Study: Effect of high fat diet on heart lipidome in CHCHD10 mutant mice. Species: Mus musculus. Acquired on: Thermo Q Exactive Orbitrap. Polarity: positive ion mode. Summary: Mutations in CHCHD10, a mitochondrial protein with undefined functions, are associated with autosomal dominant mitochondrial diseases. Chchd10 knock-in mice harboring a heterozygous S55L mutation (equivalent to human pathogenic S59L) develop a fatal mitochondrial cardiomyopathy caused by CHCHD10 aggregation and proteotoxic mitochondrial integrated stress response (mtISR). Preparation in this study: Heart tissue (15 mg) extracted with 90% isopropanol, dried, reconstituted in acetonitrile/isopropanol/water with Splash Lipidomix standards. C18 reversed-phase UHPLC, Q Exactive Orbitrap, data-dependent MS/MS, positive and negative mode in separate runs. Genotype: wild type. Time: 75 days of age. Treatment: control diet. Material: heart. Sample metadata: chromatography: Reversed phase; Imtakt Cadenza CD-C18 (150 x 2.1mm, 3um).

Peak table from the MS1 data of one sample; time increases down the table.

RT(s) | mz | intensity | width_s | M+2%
1654 | 1118.8898 | 5.4e5 | 6 | -
1654 | 731.6049 | 4.8e5 | 5 | -
1654 | 813.6879 | 4.6e5 | 7 | -
1654 | 744.5523 | 4.4e5 | 7 | -
1654 | 802.5933 | 4.0e5 | 5 | -
1654 | 872.5587 | 3.9e5 | 6 | -
1654 | 577.5185 | 3.9e5 | 7 | -
1654 | 774.5360 | 3.9e5 | 5 | -
1654 | 858.5885 | 3.9e5 | 7 | -
1654 | 779.5919 | 3.7e5 | 12 | -
1654 | 866.5882 | 3.6e5 | 5 | -
1654 | 816.5787 | 3.5e5 | 5 | -
1654 | 880.5643 | 3.2e5 | 5 | -
1654 | 840.5723 | 3.2e5 | 7 | -
1654 | 779.4238 | 3.1e5 | 11 | -
1654 | 882.5846 | 3.1e5 | 7 | -
1654 | 772.5834 | 3.0e5 | 5 | -
1654 | 842.5875 | 3.0e5 | 5 | -
1654 | 744.5883 | 2.9e5 | 6 | -
1654 | 898.5791 | 2.9e5 | 6 | -
1654 | 752.5569 | 2.9e5 | 5 | -
1654 | 746.6038 | 2.8e5 | 6 | -
1654 | 798.5332 | 2.8e5 | 9 | -
1654 | 757.6207 | 2.7e5 | 5 | -
1654 | 800.5777 | 2.6e5 | 5 | -
1654 | 864.5733 | 2.6e5 | 5 | -
1654 | 785.6484 | 2.6e5 | 7 | -
1654 | 746.5665 | 2.5e5 | 7 | -
1654 | 862.6287 | 2.4e5 | 7 | -
1656 | 832.5825 | 3.2e6 | 5 | -
1656 | 764.5208 | 2.4e6 | 5 | -
1656 | 790.5728 | 2.1e6 | 6 | -
1656 | 703.5736 | 1.8e6 | 5 | -
1656 | 790.5362 | 1.6e6 | 5 | -
1656 | 876.7993 | 1.5e6 | 10 | -
1656 | 732.5525 | 1.5e6 | 5 | -
1656 | 792.5876 | 1.5e6 | 6 | 27
1656 | 902.8148 | 1.4e6 | 10 | -
1656 | 900.7996 | 1.3e6 | 10 | -
1656 | 874.7842 | 1.3e6 | 10 | -
1656 | 904.5897 | 1.2e6 | 5 | 18
1656 | 766.5728 | 9.6e5 | 7 | 28
1656 | 828.5483 | 8.8e5 | 5 | -
1656 | 804.5512 | 8.4e5 | 5 | -
1656 | 812.6540 | 8.1e5 | 6 | -
1656 | 898.7834 | 7.7e5 | 6 | -
1656 | 850.7839 | 7.0e5 | 11 | -
1656 | 627.5337 | 6.7e5 | 6 | -
1656 | 836.5462 | 6.1e5 | 6 | -
1656 | 738.6456 | 5.8e5 | 6 | -
1656 | 926.8134 | 5.8e5 | 5 | -
1656 | 838.5586 | 5.7e5 | 6 | -
1656 | 740.5213 | 5.5e5 | 6 | -
1656 | 780.5508 | 5.4e5 | 10 | -
1656 | 1118.7480 | 5.4e5 | 11 | -
1656 | 935.3072 | 5.2e5 | 10 | -
1656 | 931.5064 | 5.2e5 | 12 | -
1656 | 848.7686 | 5.1e5 | 11 | -
1656 | 815.6971 | 5.1e5 | 9 | -
1656 | 930.8455 | 4.9e5 | 6 | -
1656 | 795.6294 | 4.9e5 | 5 | -
1656 | 750.5386 | 4.7e5 | 6 | -
1656 | 922.7833 | 4.7e5 | 5 | -
1656 | 870.5470 | 4.7e5 | 5 | -
1656 | 854.5506 | 4.6e5 | 5 | -
1656 | 756.5526 | 4.5e5 | 6 | -
1656 | 872.7685 | 4.5e5 | 9 | -
1656 | 950.8134 | 4.4e5 | 5 | -
1656 | 1168.6321 | 4.2e5 | 11 | -
1656 | 496.3389 | 4.1e5 | 6 | -
1656 | 814.5610 | 4.1e5 | 5 | -
1656 | 924.7996 | 3.8e5 | 10 | -
1656 | 565.5659 | 3.8e5 | 6 | -
1656 | 537.5348 | 3.7e5 | 6 | -
1656 | 934.9070 | 3.6e5 | 12 | -
1656 | 928.8304 | 3.4e5 | 11 | -
1656 | 798.5626 | 3.4e5 | 6 | -
1656 | 801.6824 | 3.3e5 | 9 | -
1656 | 524.3703 | 3.1e5 | 7 | -
1656 | 706.5366 | 3.1e5 | 5 | -
1656 | 822.5640 | 3.1e5 | 5 | -
1656 | 636.5554 | 3.0e5 | 6 | -
1656 | 852.5367 | 3.0e5 | 6 | -
1656 | 568.3386 | 3.0e5 | 5 | -
1656 | 513.5366 | 3.0e5 | 5 | -
1656 | 820.5826 | 2.9e5 | 7 | -
1656 | 772.5472 | 2.9e5 | 6 | -
1656 | 777.2594 | 2.8e5 | 12 | -
1656 | 896.7670 | 2.7e5 | 6 | -
1656 | 812.5450 | 2.7e5 | 7 | -
1656 | 887.5638 | 2.7e5 | 5 | -
1656 | 638.5712 | 2.6e5 | 6 | -
1656 | 824.5768 | 2.6e5 | 5 | -
1656 | 1118.4586 | 2.6e5 | 7 | -
1656 | 603.5339 | 2.5e5 | 6 | -
1656 | 938.1043 | 2.5e5 | 9 | -
1656 | 779.9257 | 2.4e5 | 12 | -
1657 | 830.5681 | 1.5e6 | 6 | -
